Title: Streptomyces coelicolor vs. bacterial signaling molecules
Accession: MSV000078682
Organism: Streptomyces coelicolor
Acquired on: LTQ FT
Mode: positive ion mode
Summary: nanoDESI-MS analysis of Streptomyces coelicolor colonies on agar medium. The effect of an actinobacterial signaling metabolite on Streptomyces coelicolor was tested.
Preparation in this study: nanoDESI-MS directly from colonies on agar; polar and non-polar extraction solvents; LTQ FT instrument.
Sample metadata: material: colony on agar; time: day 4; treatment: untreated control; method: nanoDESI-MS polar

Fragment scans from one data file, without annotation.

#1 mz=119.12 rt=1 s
{"peaks": [[57.86, 747], [58.84, 664], [59.89, 34], [71.91, 999], [72.98, 94], [99.92, 48], [100.99, 24]]}

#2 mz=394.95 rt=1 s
{"peaks": [[119.94, 32], [133.96, 29], [160.99, 64], [174.99, 57], [219.08, 29], [222.08, 35], [232.17, 69], [238.01, 311], [239.05, 240], [240.09, 49], [252.11, 187], [253.05, 125], [254.06, 33], [308.21, 27], [336.19, 32], [362.24, 93], [363.23, 38], [377.27, 70], [378.31, 42], [379.28, 999], [380.26, 259], [381.26, 42]]}

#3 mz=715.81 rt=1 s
{"peaks": [[283.07, 43], [315.24, 23], [319.21, 994], [320.21, 135], [383.30, 32], [397.20, 999], [398.24, 179], [401.23, 652], [402.22, 153], [484.19, 26], [515.36, 612], [516.38, 123], [519.29, 45], [596.57, 34], [597.34, 887], [598.31, 206]]}

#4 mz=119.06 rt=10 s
{"peaks": [[57.85, 999], [58.84, 934], [59.98, 25], [71.98, 305]]}

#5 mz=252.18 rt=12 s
{"peaks": [[134.95, 122], [144.02, 165], [144.95, 32], [156.99, 38], [185.04, 31], [206.99, 68], [210.07, 31], [222.20, 22], [224.08, 456], [225.08, 89], [233.96, 56], [235.06, 83], [236.09, 37], [237.02, 420], [237.98, 999]]}

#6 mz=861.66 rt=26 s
{"peaks": [[435.89, 111], [481.17, 130], [519.09, 100], [637.92, 223], [653.95, 508], [654.84, 124], [655.88, 250], [669.88, 135], [676.87, 194], [679.45, 104], [697.53, 109], [712.06, 131], [714.24, 112], [730.26, 97], [743.37, 999], [744.56, 756], [752.53, 120], [761.15, 172], [780.69, 219], [794.04, 116], [800.00, 184], [802.10, 149], [814.87, 173], [816.28, 279], [819.74, 171], [842.24, 239], [843.34, 367], [844.27, 464]]}

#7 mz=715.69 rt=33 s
{"peaks": [[283.07, 38], [284.29, 26], [315.32, 22], [319.23, 999], [320.21, 134], [383.07, 26], [397.24, 925], [398.23, 178], [401.24, 597], [402.19, 110], [515.37, 543], [516.37, 154], [519.28, 44], [596.40, 29], [597.33, 828], [598.35, 218]]}

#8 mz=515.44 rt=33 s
{"peaks": [[153.90, 24], [165.12, 48], [184.40, 20], [201.04, 369], [298.30, 23], [315.25, 850], [316.31, 59], [319.11, 51], [397.24, 999], [398.35, 185], [415.19, 26], [498.49, 30]]}

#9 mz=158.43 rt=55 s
{"peaks": [[73.92, 112], [74.90, 48], [98.81, 46], [111.88, 147], [112.90, 367], [113.94, 999], [114.86, 35], [131.85, 31]]}

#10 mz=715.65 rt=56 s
{"peaks": [[283.06, 35], [284.26, 32], [315.36, 26], [319.18, 999], [320.18, 120], [383.25, 29], [396.57, 26], [397.25, 906], [398.21, 205], [401.18, 616], [402.33, 114], [415.12, 67], [484.30, 22], [515.38, 570], [516.33, 122], [519.30, 42], [596.72, 23], [597.34, 721], [598.34, 173]]}

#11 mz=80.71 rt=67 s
{"peaks": [[60.87, 431], [69.88, 999], [75.46, 101], [78.79, 576]]}

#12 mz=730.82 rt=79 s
{"peaks": [[283.17, 37], [283.99, 23], [319.22, 999], [320.16, 175], [401.17, 611], [402.20, 110], [411.25, 747], [412.26, 175], [413.21, 27], [484.28, 23], [519.32, 440], [520.41, 107], [529.41, 577], [530.34, 184], [531.38, 28], [611.28, 847], [612.26, 239], [613.30, 58], [711.35, 50], [712.33, 29]]}

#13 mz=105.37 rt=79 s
{"peaks": [[59.94, 985], [60.73, 999], [86.96, 442], [87.89, 298], [90.73, 34]]}

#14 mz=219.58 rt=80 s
{"peaks": [[89.89, 116], [102.01, 164], [116.92, 521], [118.00, 340], [119.01, 280], [130.00, 43], [133.00, 230], [134.06, 22], [148.02, 71], [148.82, 44], [152.03, 37], [155.97, 23], [159.06, 29], [160.22, 27], [160.92, 138], [163.12, 46], [173.86, 30], [175.96, 999], [177.02, 53], [178.01, 31], [195.90, 26], [196.46, 22], [201.06, 173], [202.13, 194], [203.08, 47]]}

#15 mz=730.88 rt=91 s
{"peaks": [[283.05, 36], [284.08, 34], [319.25, 938], [320.26, 141], [329.22, 20], [401.26, 548], [402.26, 105], [411.28, 857], [412.26, 190], [413.30, 23], [519.38, 377], [520.36, 84], [529.40, 618], [530.38, 171], [531.42, 40], [611.35, 999], [612.41, 250], [613.46, 43], [711.56, 37]]}

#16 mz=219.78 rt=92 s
{"peaks": [[89.77, 100], [101.88, 166], [116.89, 576], [117.91, 425], [118.95, 454], [120.05, 48], [129.07, 36], [130.11, 32], [133.00, 417], [134.75, 22], [138.17, 20], [145.92, 26], [149.06, 59], [151.79, 36], [160.90, 191], [172.95, 31], [174.98, 30], [175.97, 999], [177.69, 43], [184.60, 33], [188.77, 23], [201.01, 192], [202.05, 120], [203.23, 36], [207.42, 27]]}

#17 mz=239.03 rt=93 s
{"peaks": [[82.93, 294], [105.03, 59], [125.98, 56], [127.17, 33], [150.18, 94], [153.93, 30], [155.96, 37], [161.07, 75], [165.82, 26], [173.86, 137], [177.21, 172], [193.22, 189], [194.30, 27], [194.99, 107], [195.97, 176], [197.13, 162], [205.07, 195], [211.07, 559], [212.96, 43], [220.95, 999], [222.15, 393], [222.85, 84], [223.42, 44], [225.28, 67], [230.23, 51]]}

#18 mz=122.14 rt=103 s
{"peaks": [[58.95, 66], [61.00, 105], [79.04, 49], [80.89, 46], [81.82, 124], [90.18, 24], [92.96, 422], [94.03, 197], [101.36, 28], [101.96, 51], [106.00, 21], [110.08, 113], [111.45, 24], [112.29, 501], [113.17, 999], [117.42, 54]]}

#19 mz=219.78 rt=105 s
{"peaks": [[90.02, 109], [101.99, 191], [116.87, 730], [118.00, 260], [118.99, 555], [119.99, 22], [128.82, 40], [132.90, 284], [146.08, 39], [149.18, 62], [151.97, 25], [159.06, 97], [159.90, 45], [160.88, 156], [163.01, 65], [168.45, 38], [173.06, 48], [175.96, 999], [176.99, 83], [191.44, 30], [195.76, 50], [197.19, 24], [200.97, 170], [202.06, 195], [203.05, 50], [204.12, 45], [206.86, 26]]}

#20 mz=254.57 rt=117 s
{"peaks": [[194.04, 784], [195.03, 999], [196.10, 109], [212.08, 58], [220.01, 47], [237.06, 812], [238.07, 117]]}

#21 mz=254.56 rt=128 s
{"peaks": [[194.06, 797], [195.00, 999], [196.00, 105], [212.09, 55], [220.07, 45], [237.09, 815], [238.06, 107]]}

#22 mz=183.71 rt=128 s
{"peaks": [[94.92, 63], [96.95, 22], [98.91, 30], [100.05, 28], [108.98, 86], [113.02, 28], [119.05, 34], [122.87, 25], [124.88, 24], [136.95, 130], [137.88, 78], [138.51, 67], [139.12, 30], [141.93, 29], [153.04, 117], [155.13, 67], [155.88, 22], [160.42, 31], [160.94, 37], [162.44, 55], [163.25, 45], [164.99, 523], [165.94, 999], [171.13, 85], [171.85, 106], [173.83, 103], [174.45, 325], [174.99, 102]]}

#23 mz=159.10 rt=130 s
{"peaks": [[71.04, 31], [73.99, 558], [75.17, 32], [86.92, 38], [100.08, 88], [113.98, 999], [114.93, 147], [117.15, 25], [131.92, 54], [140.02, 33], [141.72, 41]]}

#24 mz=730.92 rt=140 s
{"peaks": [[283.19, 41], [284.06, 30], [319.24, 988], [320.23, 143], [401.24, 558], [402.37, 105], [403.28, 27], [411.23, 819], [412.27, 227], [413.35, 32], [484.37, 43], [519.34, 305], [520.35, 84], [529.41, 664], [530.43, 162], [531.53, 37], [611.34, 999], [612.33, 275], [613.42, 51], [711.42, 49]]}

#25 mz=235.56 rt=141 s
{"peaks": [[109.96, 82], [117.95, 999], [131.95, 53], [137.88, 24], [148.86, 87], [162.02, 101], [165.95, 160], [189.91, 30], [191.95, 43], [207.00, 99], [217.01, 36]]}

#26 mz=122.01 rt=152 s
{"peaks": [[54.83, 42], [58.92, 26], [72.91, 70], [84.76, 75], [85.86, 24], [90.46, 47], [93.00, 146], [93.50, 23], [100.91, 22], [101.52, 66], [103.05, 131], [104.17, 85], [104.95, 31], [106.99, 58], [108.54, 38], [109.53, 145], [110.62, 52], [112.19, 87], [113.33, 999], [116.20, 57], [116.78, 26], [122.26, 88]]}

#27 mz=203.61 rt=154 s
{"peaks": [[73.90, 266], [74.98, 41], [99.94, 122], [112.86, 100], [113.95, 88], [116.00, 43], [117.96, 35], [119.08, 36], [125.06, 72], [126.05, 50], [139.88, 298], [142.94, 315], [143.88, 83], [158.06, 48], [158.79, 66], [159.98, 73], [161.05, 35], [162.08, 58], [163.02, 35], [175.06, 67], [177.82, 47], [182.84, 253], [184.98, 833], [185.99, 278], [186.96, 91], [191.92, 999], [192.44, 276], [195.05, 61]]}

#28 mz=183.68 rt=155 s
{"peaks": [[66.88, 53], [81.05, 38], [88.83, 45], [96.95, 42], [98.93, 38], [109.02, 78], [112.88, 58], [114.78, 39], [123.15, 60], [123.91, 41], [124.81, 79], [137.03, 168], [138.05, 65], [138.99, 35], [139.96, 37], [153.33, 68], [155.06, 93], [155.92, 75], [160.47, 78], [162.55, 38], [164.92, 504], [165.93, 999], [167.12, 50], [171.26, 250], [171.88, 48], [172.44, 40], [174.34, 505], [174.96, 84]]}

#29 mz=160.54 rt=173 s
{"peaks": [[56.96, 49], [81.04, 58], [90.96, 61], [100.02, 51], [103.02, 97], [103.94, 60], [105.02, 466], [113.96, 68], [114.96, 178], [116.93, 201], [118.09, 24], [118.94, 632], [124.96, 38], [129.00, 23], [132.05, 116], [132.88, 999], [141.92, 339], [142.92, 881], [145.04, 29]]}

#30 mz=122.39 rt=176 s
{"peaks": [[56.92, 87], [66.91, 135], [80.95, 999], [87.92, 59], [93.09, 61], [94.04, 47], [95.06, 440], [104.95, 249]]}

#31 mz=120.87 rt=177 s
{"peaks": [[57.98, 42], [58.93, 87], [73.94, 359], [78.95, 77], [89.00, 29], [91.95, 44], [93.00, 400], [101.96, 999], [103.00, 251], [104.95, 46], [108.44, 97], [109.08, 71], [117.41, 22]]}

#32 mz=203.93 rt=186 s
{"peaks": [[73.81, 36], [83.93, 47], [85.01, 71], [88.04, 25], [99.70, 223], [113.01, 217], [117.97, 196], [139.83, 229], [141.05, 105], [142.98, 522], [159.31, 172], [159.95, 89], [160.76, 59], [167.21, 43], [184.97, 999], [185.97, 275]]}

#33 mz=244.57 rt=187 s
{"peaks": [[83.88, 54], [85.99, 36], [112.01, 35], [118.05, 45], [118.88, 45], [119.92, 196], [122.98, 31], [128.98, 89], [146.93, 118], [155.83, 104], [167.99, 37], [179.89, 33], [181.02, 642], [184.00, 81], [184.96, 390], [186.02, 58], [199.96, 72], [201.04, 72], [209.12, 69], [213.86, 56], [215.00, 29], [217.02, 401], [225.04, 81], [226.06, 735], [227.04, 999], [228.02, 175], [230.06, 32], [235.37, 104]]}

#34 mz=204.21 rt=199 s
{"peaks": [[73.94, 39], [99.88, 243], [111.82, 43], [112.97, 69], [114.06, 98], [116.06, 43], [117.99, 78], [119.20, 27], [120.13, 24], [124.96, 92], [126.05, 111], [132.99, 40], [139.79, 59], [142.99, 261], [144.01, 43], [157.02, 38], [158.05, 57], [158.96, 60], [159.62, 22], [160.93, 28], [168.92, 38], [175.15, 27], [177.13, 23], [183.26, 33], [184.96, 999], [185.96, 359], [187.02, 112], [192.05, 55]]}

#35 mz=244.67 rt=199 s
{"peaks": [[83.85, 74], [86.03, 25], [111.96, 30], [118.06, 52], [119.97, 201], [128.95, 46], [146.96, 152], [156.01, 76], [168.14, 25], [179.85, 49], [180.98, 620], [184.09, 44], [185.04, 391], [185.99, 27], [187.00, 28], [199.98, 104], [201.10, 54], [202.13, 30], [203.17, 25], [209.03, 41], [214.19, 52], [216.49, 26], [217.00, 383], [225.99, 331], [227.06, 999], [228.02, 160], [230.17, 28], [235.65, 27]]}

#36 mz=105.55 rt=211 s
{"peaks": [[58.00, 26], [59.91, 999], [60.98, 650], [82.40, 161], [82.99, 125], [86.95, 672], [87.92, 505], [91.48, 195], [93.01, 278], [94.18, 27], [95.50, 126], [96.65, 378], [103.43, 189]]}

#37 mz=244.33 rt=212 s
{"peaks": [[83.86, 50], [119.92, 119], [120.90, 33], [122.98, 36], [128.93, 98], [130.09, 41], [146.93, 192], [155.89, 101], [167.94, 120], [174.99, 28], [179.94, 56], [180.97, 271], [184.03, 68], [185.04, 347], [186.15, 40], [195.07, 32], [197.95, 46], [200.11, 82], [201.01, 60], [209.04, 68], [214.10, 33], [215.03, 35], [216.98, 329], [224.97, 582], [226.06, 889], [227.04, 999], [228.00, 170], [234.85, 33]]}

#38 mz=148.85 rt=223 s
{"peaks": [[101.87, 129], [130.01, 999], [130.88, 114]]}

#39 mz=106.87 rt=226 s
{"peaks": [[59.93, 999], [60.95, 85], [78.99, 215], [79.95, 60], [82.81, 86], [87.96, 131], [91.89, 296], [92.50, 39], [93.25, 153], [94.47, 343], [96.96, 243], [100.86, 65], [101.48, 177], [103.54, 377]]}

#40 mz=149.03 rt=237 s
{"peaks": [[101.89, 152], [129.93, 999], [130.86, 133]]}

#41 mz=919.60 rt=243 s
{"peaks": [[312.22, 83], [394.51, 342], [395.41, 89], [400.59, 70], [427.68, 83], [430.78, 169], [445.05, 105], [456.42, 203], [471.59, 91], [477.86, 85], [489.64, 143], [516.23, 74], [517.04, 88], [520.13, 97], [707.32, 76], [730.04, 75], [739.04, 85], [748.66, 155], [771.04, 98], [809.59, 167], [873.96, 75], [876.95, 72], [899.77, 217], [900.28, 150], [900.87, 693], [901.76, 999], [902.93, 522], [907.19, 204]]}

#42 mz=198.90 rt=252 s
{"peaks": [[94.88, 21], [137.90, 51], [154.04, 999], [155.03, 124], [162.86, 94], [179.96, 362], [180.95, 169]]}

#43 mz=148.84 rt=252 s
{"peaks": [[101.94, 143], [130.07, 999], [130.92, 136]]}

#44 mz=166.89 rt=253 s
{"peaks": [[73.81, 23], [74.83, 101], [119.90, 999], [120.88, 78], [125.85, 28], [147.81, 31], [148.88, 111]]}

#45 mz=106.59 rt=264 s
{"peaks": [[59.27, 73], [59.83, 999], [77.94, 40], [87.84, 358], [88.82, 45], [90.85, 99], [91.59, 274], [92.40, 27], [93.48, 72], [94.38, 206], [96.92, 99], [102.69, 227], [103.47, 109], [106.36, 32]]}

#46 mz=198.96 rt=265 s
{"peaks": [[137.95, 37], [154.06, 999], [154.99, 92], [162.90, 60], [179.92, 262], [180.99, 128]]}

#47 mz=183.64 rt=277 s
{"peaks": [[66.91, 65], [70.83, 43], [80.95, 30], [82.76, 46], [94.89, 40], [98.80, 59], [109.07, 233], [112.91, 68], [123.01, 57], [124.90, 53], [127.05, 43], [136.91, 186], [137.91, 88], [140.09, 62], [147.04, 49], [152.98, 57], [154.02, 117], [154.91, 174], [156.04, 63], [160.39, 51], [162.46, 49], [164.96, 451], [165.93, 999], [167.02, 91], [167.98, 67], [171.29, 117], [173.91, 230], [174.59, 238]]}

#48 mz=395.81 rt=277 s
{"peaks": [[119.94, 37], [134.01, 31], [161.02, 61], [174.97, 54], [218.22, 21], [219.06, 24], [222.00, 33], [224.06, 23], [232.19, 54], [238.03, 322], [239.06, 234], [240.03, 52], [252.13, 213], [253.13, 149], [254.10, 24], [308.16, 31], [336.24, 32], [362.28, 92], [363.37, 46], [377.24, 95], [378.24, 48], [379.27, 999], [380.27, 293], [381.24, 39]]}

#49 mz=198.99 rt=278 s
{"peaks": [[94.87, 29], [137.91, 61], [144.87, 21], [152.97, 24], [154.03, 999], [154.99, 129], [162.81, 148], [179.99, 630], [180.94, 266], [181.97, 25]]}

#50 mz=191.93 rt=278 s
{"peaks": [[61.82, 192], [117.97, 34], [122.76, 59], [162.07, 40], [172.95, 999], [173.92, 720], [174.91, 89], [179.29, 24], [182.13, 22], [183.06, 65]]}

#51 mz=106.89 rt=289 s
{"peaks": [[59.95, 999], [79.00, 22], [85.49, 57], [87.87, 239], [88.84, 71], [91.95, 65], [94.31, 209], [96.89, 61], [97.84, 31], [100.65, 21], [103.46, 86]]}
